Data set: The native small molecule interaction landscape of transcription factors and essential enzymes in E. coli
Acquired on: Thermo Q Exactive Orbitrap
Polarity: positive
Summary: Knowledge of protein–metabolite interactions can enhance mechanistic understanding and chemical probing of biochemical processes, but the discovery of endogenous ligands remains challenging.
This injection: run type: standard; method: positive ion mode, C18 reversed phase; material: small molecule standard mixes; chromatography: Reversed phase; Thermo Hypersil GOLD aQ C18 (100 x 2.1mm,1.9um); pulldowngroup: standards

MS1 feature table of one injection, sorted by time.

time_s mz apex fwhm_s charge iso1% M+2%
8 397.845 3.6e5 20 1 10 -
9 295.892 7.6e5 17 - - -
9 267.896 6.8e5 17 1 4 -
9 381.801 4.7e5 12 1 9 9
10 196.957 6.5e5 21 - - -
10 190.873 4.4e5 9 - - -
10 173.962 4.0e5 12 - - -
10 252.922 4.0e5 21 - - -
10 191.000 3.8e5 19 - - -
10 272.855 3.4e5 22 - - -
10 309.908 3.0e5 20 1 12 -
10 164.948 2.6e5 16 - - -
11 264.873 7.3e6 10 1 5 3
11 282.884 4.9e6 12 1 5 5
11 191.972 2.4e6 22 - - -
11 224.927 2.1e6 20 1 1 8
11 246.862 1.8e6 9 1 5 3
11 178.946 1.1e6 15 1 3 4
11 208.883 9.7e5 12 - - -
11 262.878 9.6e5 10 - - -
11 238.943 7.9e5 20 - - -
11 281.912 7.6e5 17 1 7 -
11 352.847 7.2e5 15 1 8 8
11 263.876 6.0e5 12 - - -
11 318.792 6.0e5 10 1 6 9
11 160.953 5.5e5 14 - - -
11 296.899 5.0e5 10 1 5 8
11 324.876 4.8e5 10 1 9 -
11 226.894 4.6e5 15 - - -
11 281.887 4.6e5 12 - - -
11 336.803 4.5e5 10 1 7 14
11 218.868 4.4e5 15 1 18 5
11 363.790 4.3e5 12 1 5 9
11 236.878 4.0e5 12 - - -
11 158.974 3.9e5 14 - - -
11 258.902 3.9e5 22 - - -
11 334.836 3.9e5 13 1 7 10
11 349.811 3.7e5 12 1 11 10
11 176.985 3.3e5 20 - - -
11 205.988 3.2e5 22 - - -
11 180.888 3.0e5 14 - - -
11 452.772 2.9e5 9 1 8 14
11 197.891 2.9e5 15 - - -
12 280.888 6.4e5 13 - - -
12 178.964 5.0e5 19 - - -
12 278.888 3.7e5 12 1 13 -
26 182.903 2.2e6 4 - - -
26 181.903 3.4e5 3 - - -
26 341.156 2.9e5 3 - - -
27 162.076 3.9e6 5 1 7 -
27 217.105 5.1e5 5 - - -
27 173.079 3.2e5 4 - - -
28 189.135 4.0e7 4 1 8 -
28 365.106 4.7e6 4 1 12 -
28 203.053 3.5e6 4 - - -
28 170.092 2.4e6 4 - - -
28 443.048 2.4e6 5 1 17 14
28 433.020 2.3e6 4 - - -
28 180.087 2.0e6 5 - - -
28 397.043 1.5e6 5 1 15 -
28 270.967 1.4e6 3 - - -
28 172.108 1.1e6 4 - - -
28 435.016 7.7e5 4 - - -
28 190.132 5.9e5 4 - - -
28 294.975 5.4e5 4 - - -
28 175.119 5.3e5 5 - - -
28 265.023 4.3e5 4 - - -
28 217.032 3.7e5 3 - - -
28 367.082 3.2e5 4 - - -
28 380.920 3.2e5 4 - - -
28 252.956 3.1e5 4 - - -
28 547.143 2.8e5 8 - - -
29 280.995 6.5e6 4 1 9 9
29 276.016 1.9e6 4 - - -
29 204.087 1.7e6 4 - - -
29 311.993 9.4e5 4 - - -
29 168.044 9.3e5 4 1 4 -
29 186.076 5.8e5 5 - - -
29 332.095 5.0e5 4 - - -
29 262.985 4.7e5 3 - - -
29 234.990 3.9e5 4 - - -
29 186.969 3.7e5 3 - - -
29 233.024 3.5e5 4 - - -
29 216.979 3.3e5 5 - - -
29 325.023 2.7e5 6 - - -
29 364.032 2.6e5 5 - - -
30 166.086 1.9e7 3 1 10 -
30 184.097 2.5e6 3 - - -
30 295.011 2.0e6 4 - - -
30 310.113 1.0e6 5 - - -
30 274.092 9.9e5 5 1 11 -
30 292.103 7.8e5 5 - - -
31 307.004 8.8e6 3 1 9 -
31 245.988 3.9e6 3 1 6 -
31 221.988 3.7e6 3 - - -
31 375.072 3.0e6 4 - - -
31 442.046 2.4e6 4 - - -
31 327.019 2.4e6 3 - - -
31 404.026 1.9e6 4 - - -
31 168.917 1.6e6 6 - - -
31 405.034 1.4e6 3 - - -
31 276.983 9.6e5 3 - - -
31 288.993 6.6e5 3 - - -
31 233.988 6.4e5 4 - - -
31 343.046 6.2e5 4 - - -
31 192.962 6.2e5 5 - - -
31 305.009 5.5e5 3 - - -
31 323.049 5.1e5 4 - - -
31 210.037 4.8e5 3 - - -
31 412.085 4.7e5 4 - - -
31 300.002 4.6e5 3 - - -
31 223.988 4.4e5 3 - - -
31 256.093 4.3e5 4 - - -
31 335.064 4.1e5 5 - - -
31 238.032 3.9e5 4 - - -
31 191.954 3.8e5 5 - - -
31 297.049 3.7e5 4 - - -
31 266.985 3.4e5 3 - - -
31 228.991 3.2e5 5 - - -
31 404.997 2.8e5 4 - - -
32 217.014 1.7e7 7 1 4 25
32 246.931 8.9e6 5 1 2 37
32 153.010 5.0e6 5 - - -
32 297.963 4.6e6 6 - - -
32 287.978 3.9e6 7 1 6 9
32 168.065 3.8e6 4 1 9 -
32 176.092 3.4e6 4 - - -
32 273.962 2.9e6 7 1 4 8
32 269.968 2.7e6 6 - - -
32 264.968 2.7e6 5 - - -
32 308.984 2.1e6 5 1 8 -
32 260.956 2.0e6 7 - - -
32 283.984 1.7e6 7 1 12 44
32 150.951 1.6e6 5 - - -
32 245.009 1.6e6 7 1 6 16
32 150.055 1.5e6 4 1 14 -
32 264.994 1.4e6 5 - - -
32 301.957 1.4e6 6 - - -
32 295.054 1.4e6 4 - - -
32 213.963 1.1e6 5 1 6 48
32 237.960 1.1e6 22 - - -
32 294.992 1.0e6 7 - - -
32 228.965 9.8e5 5 - - -
32 279.022 9.0e5 5 - - -
32 195.949 8.8e5 7 - - -
32 277.043 8.6e5 4 - - -
32 154.008 8.2e5 5 - - -
32 205.970 7.7e5 12 - - -
32 245.968 7.2e5 7 - - -
32 167.487 7.0e5 5 - - -
32 219.949 7.0e5 7 - - -
32 273.004 6.6e5 7 - - -
32 252.965 6.4e5 6 - - -
32 212.934 6.0e5 5 - - -
32 223.944 6.0e5 12 - - -
32 244.936 5.4e5 5 - - -
32 174.495 5.4e5 6 - - -
32 235.033 5.4e5 5 - - -
32 170.914 5.1e5 5 - - -
32 298.963 5.1e5 6 - - -
32 266.964 4.6e5 5 - - -
32 299.959 4.3e5 6 - - -
32 212.955 4.2e5 7 - - -
32 212.970 4.2e5 9 - - -
32 186.928 4.2e5 7 - - -
32 179.954 4.1e5 6 - - -
32 275.135 4.0e5 4 - - -
32 154.993 3.8e5 6 - - -
32 386.998 3.6e5 4 - - -
32 210.954 3.6e5 5 - - -
32 262.953 3.6e5 7 - - -
32 236.972 3.5e5 5 - - -
32 254.981 3.4e5 6 - - -
32 239.958 3.3e5 7 - - -
32 197.947 3.3e5 4 - - -
32 223.963 3.2e5 6 - - -
32 153.894 3.0e5 5 - - -
32 240.965 2.9e5 6 - - -
32 206.114 2.9e5 7 - - -
32 297.033 2.9e5 5 - - -
32 234.980 2.9e5 6 - - -
32 184.995 2.9e5 4 - - -
32 176.970 2.9e5 4 - - -
32 368.903 2.8e5 7 - - -
32 247.931 2.8e5 5 - - -
32 400.031 2.7e5 4 - - -
32 218.957 2.7e5 5 - - -
32 203.452 2.7e5 9 - - -
33 483.220 1.1e7 3 1 23 -
33 242.113 4.2e6 4 1 12 -
33 231.030 6.7e5 7 - - -
33 259.983 5.4e5 7 - - -
33 374.047 5.3e5 4 - - -
33 545.142 3.6e5 4 - - -
33 221.006 3.2e5 9 - - -
33 163.043 3.1e5 7 - - -
34 256.960 5.2e7 9 1 4 7
34 254.965 3.3e6 9 - - -
34 150.058 7.0e5 3 - - -
34 225.010 6.8e5 10 - - -
34 154.050 2.8e5 6 - - -
35 270.108 1.6e7 4 1 12 1
35 339.997 7.0e6 4 1 9 -
35 240.987 1.9e6 10 1 6 13
35 307.988 1.8e6 5 1 8 -
35 255.963 1.7e6 9 - - -
35 261.983 1.3e6 4 - - -
35 252.098 1.0e6 4 1 12 -
35 268.043 1.0e6 4 - - -
35 279.994 5.2e5 5 1 13 46
35 338.001 4.3e5 4 - - -
35 222.037 3.9e5 4 - - -
35 302.986 3.6e5 4 - - -
35 343.993 3.0e5 4 - - -
36 178.946 1.3e7 16 1 3 4
36 188.103 2.9e6 4 1 8 -
36 209.964 2.6e6 18 1 4 5
36 229.975 1.0e6 5 - - -
36 402.890 1.0e6 10 1 13 -
36 176.951 8.6e5 15 - - -
36 373.887 6.2e5 9 - - -
36 177.949 4.4e5 16 - - -
36 179.946 3.0e5 15 - - -
36 313.884 2.9e5 16 - - -
37 284.931 1.1e6 12 1 4 14
37 324.876 1.0e6 15 1 8 -
38 196.957 4.0e6 27 1 3 6
38 210.972 2.9e5 15 - - -
38 268.979 2.9e5 4 - - -
39 152.107 1.0e7 5 1 12 -
39 269.088 2.2e6 5 1 11 -
39 420.188 1.9e6 4 1 22 -
39 166.995 1.6e6 17 1 3 10
39 447.027 1.5e6 4 1 17 11
39 369.013 1.1e6 5 - - -
39 162.974 8.5e5 20 - - -
39 194.990 7.4e5 18 1 5 -
39 219.017 6.7e5 18 - - -
39 171.027 6.0e5 13 - - -
39 407.081 5.5e5 4 - - -
39 436.998 4.6e5 4 - - -
39 323.007 3.2e5 5 - - -
39 194.961 2.6e5 23 - - -
40 166.123 4.4e5 5 - - -
40 185.006 3.6e5 44 - - -
40 180.984 2.9e5 60 - - -
42 289.151 3.8e7 5 1 12 1
42 378.997 3.6e5 5 1 17 -
42 276.964 2.7e5 9 - - -
43 182.081 3.2e6 4 1 10 -
43 250.964 1.0e6 7 1 8 -
43 163.977 3.0e5 91 - - -
45 154.061 4.4e6 5 1 8 -
46 224.948 9.6e5 5 1 8 -
46 302.962 9.1e5 5 1 9 -
46 274.985 6.0e5 6 1 9 13
46 273.977 4.4e5 6 - - -
46 380.976 4.3e5 6 1 14 12
46 288.964 4.0e5 6 1 9 -
46 263.034 4.0e5 6 - - -
46 320.973 3.6e5 6 - - -
46 291.011 3.3e5 5 - - -
46 270.954 2.8e5 6 - - -
46 252.943 2.7e5 5 - - -
48 264.873 2.9e5 39 - - -
56 191.972 9.9e5 104 - - -
62 242.959 6.2e5 7 1 7 10
62 224.948 3.7e5 7 1 7 -
68 224.928 3.3e5 64 - - -
69 433.209 1.3e6 10 1 24 4
69 415.198 7.5e5 10 1 22 3
69 159.013 3.7e5 102 1 4 9
69 203.016 2.9e5 134 - - -
69 329.324 2.8e5 100 1 22 -
70 189.001 3.0e5 76 - - -
85 154.061 3.3e6 7 1 7 -
87 246.990 5.8e5 7 1 7 10
87 235.040 3.9e5 7 1 8 16
97 160.133 7.6e6 6 1 9 -
102 266.103 3.4e5 6 1 13 -
104 317.182 4.9e5 6 1 15 -
107 192.069 1.0e6 6 1 7 5
107 291.994 9.6e5 6 1 8 10
107 234.038 7.4e5 6 1 7 16
107 174.059 2.9e5 6 - - -
107 277.007 2.7e5 6 - - -
107 437.050 2.6e5 4 - - -
111 286.180 3.1e5 5 1 21 -
113 230.613 1.3e7 5 2 24 -
113 460.219 6.3e6 5 1 24 4
113 338.182 5.4e5 5 1 17 -
113 189.135 4.4e5 7 1 7 -
113 419.145 3.6e5 5 1 22 -
115 239.995 1.0e6 5 1 8 7
115 221.985 7.9e5 4 1 10 -
115 214.065 3.5e5 4 - - -
115 333.009 2.9e5 4 - - -
115 253.003 2.8e5 5 - - -
116 441.177 9.9e6 5 1 24 4
116 252.979 7.4e5 8 1 10 10
116 234.969 2.9e5 8 1 9 -
117 221.092 6.8e6 6 2 24 -
117 272.164 6.4e6 4 1 18 2
130 179.034 1.2e7 7 1 10 1
130 246.990 2.1e6 6 1 7 4
130 347.043 8.3e5 6 1 14 18
130 296.969 7.5e5 8 1 11 13
130 278.959 6.4e5 6 1 10 -
130 379.011 5.1e5 6 1 18 19
131 233.011 5.4e5 6 1 7 8
131 221.060 3.8e5 6 1 7 23
131 250.014 3.3e5 6 - - -
131 235.039 2.7e5 6 - - -
132 256.133 3.8e5 7 1 18 -
135 290.114 5.6e5 6 1 15 -
135 254.066 4.6e5 14 1 14 -
137 447.224 2.4e6 16 1 26 4
137 293.161 9.8e5 16 1 15 -
139 282.990 3.4e6 5 1 11 6
139 281.982 8.9e5 5 - - -
139 419.042 8.6e5 4 - - -
139 257.060 6.0e5 5 1 9 -
139 194.974 3.4e5 5 - - -
139 285.055 3.4e5 5 - - -
139 267.018 3.3e5 5 - - -
140 397.058 2.1e6 4 1 18 14
140 411.064 8.8e5 4 1 21 18
140 367.097 8.6e5 4 1 19 -
140 396.050 6.6e5 4 - - -
140 447.176 5.9e5 4 1 24 -
140 381.086 3.1e5 4 - - -
140 385.107 2.7e5 4 - - -
141 175.087 1.6e7 6 1 11 -
141 375.074 3.1e6 4 1 16 15
141 157.086 2.6e6 5 1 10 -
141 389.079 2.5e6 4 1 19 19
141 247.026 2.3e6 6 1 8 7
141 275.011 2.2e6 6 1 13 6
141 261.006 2.0e6 6 1 9 -
141 158.060 1.8e6 6 1 12 -
141 345.113 1.4e6 4 1 15 -
141 197.069 1.2e6 5 1 10 -
141 264.983 9.9e5 5 1 9 27
141 247.017 9.7e5 5 1 8 17
141 357.063 9.2e5 4 1 14 -
141 231.044 8.1e5 5 1 10 -
141 233.011 7.0e5 6 1 8 9
141 293.014 6.5e5 5 1 8 7
141 349.166 6.3e5 4 1 21 -
141 374.066 5.9e5 4 - - -
141 249.055 5.9e5 6 1 9 -
141 359.101 5.6e5 4 1 16 -
141 183.063 5.6e5 6 1 7 -
141 439.062 5.4e5 4 1 21 34
141 274.014 5.2e5 6 - - -
141 246.019 5.1e5 6 - - -
141 373.107 5.0e5 4 - - -
141 217.038 4.3e5 6 - - -
141 264.029 4.2e5 5 - - -
141 221.060 3.8e5 6 - - -
141 259.039 3.8e5 6 1 12 -
141 288.030 3.3e5 5 1 12 -
141 235.076 3.1e5 6 - - -
141 253.076 2.8e5 6 1 12 -
141 231.022 2.8e5 5 1 12 -
141 267.092 2.7e5 6 - - -
141 269.050 2.7e5 5 - - -
145 414.049 5.6e5 5 1 14 92
145 419.004 5.5e5 4 1 13 87
145 450.942 4.0e5 5 1 17 97
148 153.055 5.7e6 4 1 10 1
148 270.990 1.4e6 4 1 10 8
148 252.980 6.1e5 4 1 9 -
148 260.961 3.1e5 4 - - -
148 251.972 2.6e5 4 - - -
156 421.143 3.8e6 5 1 23 4
156 240.081 2.6e5 5 - - -
157 224.092 1.5e7 5 1 12 1
157 206.081 1.3e7 5 1 12 -
157 324.017 4.7e6 5 1 15 6
157 246.074 1.0e6 5 1 12 -
157 272.164 7.2e5 4 1 18 -
157 178.086 5.7e5 5 1 11 -
157 501.095 4.9e5 4 1 26 -
157 284.071 4.2e5 5 1 13 25
157 298.087 4.0e5 4 1 13 -
157 313.988 3.9e5 5 1 14 32
157 223.084 3.7e5 6 - - -
157 312.066 3.6e5 5 1 12 -
157 280.049 3.2e5 5 1 14 -
157 322.021 2.8e5 5 - - -
158 252.123 6.9e6 5 1 14 1
158 234.113 1.6e6 5 1 14 -
158 306.042 5.6e5 5 1 14 17
158 414.166 5.1e5 62 1 25 4
158 274.105 3.7e5 5 1 15 -
158 352.048 2.8e5 4 1 15 -
159 447.224 1.4e6 13 1 24 4
159 232.118 3.8e5 5 1 11 -
163 403.187 2.5e6 6 1 23 3
